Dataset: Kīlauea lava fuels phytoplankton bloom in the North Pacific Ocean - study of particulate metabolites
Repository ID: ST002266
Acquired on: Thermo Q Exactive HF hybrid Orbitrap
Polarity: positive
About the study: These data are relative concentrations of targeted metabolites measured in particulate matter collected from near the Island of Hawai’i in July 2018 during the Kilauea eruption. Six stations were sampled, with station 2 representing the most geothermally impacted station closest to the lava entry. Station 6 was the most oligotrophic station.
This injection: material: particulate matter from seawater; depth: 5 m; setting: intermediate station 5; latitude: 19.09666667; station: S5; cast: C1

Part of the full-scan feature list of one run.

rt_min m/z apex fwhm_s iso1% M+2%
10.28 318.300 3.5e4 5 - -
10.28 113.017 3.4e4 26 - -
10.29 399.251 8.8e4 3 22 -
10.30 188.563 1.7e5 4 - -
10.30 102.092 8.3e4 4 - -
10.31 111.021 4.2e5 2 - -
10.32 188.563 1.7e5 4 - -
10.32 327.250 4.8e4 4 - -
10.32 322.295 4.7e4 3 - -
10.32 111.522 3.8e4 9 - -
10.33 305.269 4.9e4 4 - -
10.33 274.090 3.4e4 8 - -
10.33 102.092 7.8e4 1 - -
10.33 261.242 5.0e4 2 - -
10.34 111.020 4.1e5 2 - -
10.34 125.045 5.1e4 8 - -
10.34 184.037 7.8e4 243 - -
10.35 124.041 1.2e5 7 - -
10.35 163.075 7.5e4 4 - -
10.35 258.243 5.3e4 9 - -
10.35 111.538 4.0e4 4 - -
10.35 196.550 3.5e4 27 - -
10.35 225.185 3.3e4 7 - -
10.36 95.050 1.4e5 11 - -
10.37 130.522 1.0e5 273 - -
10.37 317.940 5.9e4 263 - -
10.38 123.046 2.9e5 409 - -
10.38 197.020 5.0e4 2 - -
10.38 95.044 3.2e5 42 - -
10.38 293.175 1.1e5 3 18 -
10.39 102.042 4.8e4 9 - -
10.39 311.905 4.6e4 109 - -
10.39 188.563 1.8e5 6 - -
10.39 95.049 1.2e5 2 - -
10.39 209.077 8.2e4 10 - -
10.39 111.522 4.4e4 5 - -
10.40 307.911 1.1e5 303 - -
10.40 111.021 4.1e5 5 - -
10.40 268.881 5.1e4 34 - -
10.41 271.227 9.6e4 5 - -
10.41 278.910 9.4e4 432 - -
10.41 102.092 9.3e4 3 - -
10.41 222.607 5.0e4 2 - -
10.41 218.157 3.4e4 30 - -
10.41 337.857 3.3e4 103 - -
10.42 156.991 1.5e5 18 - -
10.44 200.991 3.6e4 5 - -
10.44 209.077 5.7e4 2 - -
10.45 102.092 1.0e5 3 - -
10.45 219.174 6.3e4 3 - -
10.47 249.185 3.0e5 3 17 -
10.48 209.077 5.0e4 2 - -
10.48 222.609 3.7e4 4 - -
10.49 124.544 4.2e5 411 - -
10.50 242.284 1.4e5 4 20 -
10.50 131.035 3.8e4 6 - -
10.50 235.169 6.4e5 3 16 -
10.50 111.021 4.3e5 5 - -
10.50 321.242 1.9e5 3 24 -
10.52 102.092 9.2e4 4 - -
10.52 102.026 5.1e4 19 - -
10.53 316.321 8.0e4 3 - -
10.53 197.020 5.3e4 21 - -
10.54 124.041 1.1e5 9 - -
10.55 200.991 3.3e4 4 - -
10.55 126.542 6.0e4 17 - -
10.57 327.078 3.9e5 3 18 -
10.57 111.522 3.8e4 3 - -
10.57 232.607 3.4e4 2 - -
10.57 326.197 9.9e4 3 - -
10.58 95.050 1.1e5 4 - -
10.58 109.524 5.4e4 10 - -
10.59 122.558 3.5e4 16 - -
10.60 113.964 2.3e5 28 - -
10.61 156.991 1.4e5 5 - -
10.62 316.321 8.8e4 3 31 -
10.62 209.077 7.9e4 8 - -
10.62 321.243 1.8e5 3 24 -
10.62 102.027 6.0e4 5 - -
10.62 299.306 5.2e4 3 - -
10.63 102.042 5.8e4 8 - -
10.63 123.041 8.7e5 7 - -
10.63 103.956 2.1e5 53 - -
10.63 188.563 1.6e5 10 - -
10.63 102.092 9.8e4 8 - -
10.63 111.522 4.7e4 2 - -
10.64 111.538 5.0e4 9 - -
10.65 209.077 8.7e4 3 - -
10.65 239.201 4.0e4 4 - -
10.67 212.032 8.6e4 322 - -
10.67 214.986 6.2e4 149 - -
10.67 167.548 6.1e4 18 - -
10.68 163.075 4.7e5 6 11 -
10.68 343.154 2.3e5 5 21 -
10.68 360.181 1.3e5 6 28 -
10.68 279.159 3.0e5 6 19 -
10.68 105.034 7.6e4 6 - -
10.68 388.212 7.6e4 6 37 -
10.69 365.136 2.2e5 6 24 -
10.69 102.092 8.9e4 3 - -
10.69 222.608 5.8e4 17 - -
10.69 209.077 7.2e4 3 - -
10.71 111.021 4.7e5 18 - -
10.71 277.180 9.2e4 3 - -
10.71 144.996 3.5e4 35 - -
10.73 95.049 7.6e4 2 - -
10.73 190.050 7.1e4 8 - -
10.73 199.988 4.9e5 4 - -
10.73 209.077 7.2e4 2 - -
10.73 205.086 4.5e4 5 - -
10.74 124.041 1.2e5 20 - -
10.74 309.908 1.1e5 298 - -
10.74 475.297 8.1e4 3 - -
10.76 123.545 1.3e5 332 - -
10.76 341.266 3.5e4 4 - -
10.77 197.020 6.1e4 17 - -
10.77 199.988 4.8e5 5 - -
10.77 209.077 7.2e4 5 - -
10.78 275.258 7.6e4 3 - -
10.78 340.815 4.1e4 200 - -
10.79 156.991 1.5e5 10 - -
10.79 222.610 5.3e4 3 - -
10.79 131.035 3.5e4 3 - -
10.80 123.041 8.1e5 2 - -
10.82 95.050 1.3e5 12 - -
10.83 130.533 2.9e5 190 - -
10.83 222.608 5.5e4 2 - -
10.83 102.092 9.2e4 2 - -
10.84 102.042 4.9e4 3 - -
10.87 389.112 3.7e4 2 - -
10.87 222.608 5.0e4 2 - -
10.88 102.026 4.2e4 26 - -
10.89 111.021 4.0e5 8 - -
10.89 199.169 3.5e4 5 - -
10.90 102.092 9.2e4 3 - -
10.93 199.988 5.0e5 8 - -
10.93 232.170 5.4e4 3 - -
10.94 123.041 8.2e5 12 - -
10.94 111.522 4.6e4 5 - -
10.95 188.563 1.3e5 3 - -
10.95 131.035 3.8e4 12 - -
10.95 397.096 5.9e4 3 - -
10.96 91.055 6.3e5 3 8 -
10.96 205.086 2.0e5 3 11 -
10.96 102.092 8.9e4 4 - -
10.96 330.170 3.7e4 3 - -
10.96 358.201 2.8e5 3 20 -
10.96 190.050 2.5e5 4 - -
10.96 335.125 2.3e5 3 18 -
10.96 124.041 1.0e5 6 - -
10.96 343.097 5.7e4 4 - -
10.96 121.029 5.0e4 3 - -
10.97 215.980 2.7e5 386 - -
10.98 111.522 4.4e4 3 - -
10.99 394.353 3.8e4 5 - -
10.99 519.219 5.9e4 6 - -
10.99 355.282 5.6e4 4 - -
10.99 222.610 5.3e4 4 - -
10.99 111.538 4.4e4 12 - -
11.00 111.021 4.0e5 4 - -
11.00 103.034 3.8e4 14 - -
11.00 103.956 2.0e5 3 - -
11.00 554.257 4.8e4 6 36 -
11.01 156.991 1.3e5 8 - -
11.01 350.327 3.8e4 7 - -
11.02 199.988 4.8e5 5 6 -
11.02 328.837 5.8e4 263 - -
11.02 334.872 4.2e4 45 - -
11.03 197.020 5.4e4 12 - -
11.04 188.563 1.5e5 4 - -
11.04 97.515 3.4e4 12 - -
11.05 102.092 8.6e4 4 - -
11.06 188.563 1.4e5 2 - -
11.06 330.337 1.3e5 4 26 -
11.07 111.021 3.9e5 4 - -
11.07 113.964 1.9e5 97 - -
11.08 144.996 3.6e4 17 - -
11.08 111.522 3.3e4 5 - -
11.10 222.611 4.0e4 3 - -
11.11 124.041 1.1e5 5 - -
11.11 111.522 4.0e4 4 - -
11.11 199.988 4.5e5 4 6 -
11.11 131.035 3.9e4 5 - -
11.11 111.538 3.5e4 5 - -
11.12 188.563 1.3e5 4 - -
11.13 222.609 5.5e4 10 - -
11.13 102.042 4.2e4 3 - -
11.14 123.041 8.4e5 9 12 -
11.14 188.563 1.6e5 2 - -
11.15 102.092 9.6e4 4 - -
11.15 156.991 1.3e5 11 - -
11.16 102.092 9.1e4 3 - -
11.17 111.522 4.2e4 6 - -
11.17 209.077 7.2e4 5 - -
11.19 102.026 4.9e4 14 - -
11.19 95.050 1.3e5 23 - -
11.19 111.538 3.9e4 5 - -
11.20 167.548 5.5e4 13 - -
11.20 349.274 3.9e4 3 - -
11.20 111.021 4.0e5 8 - -
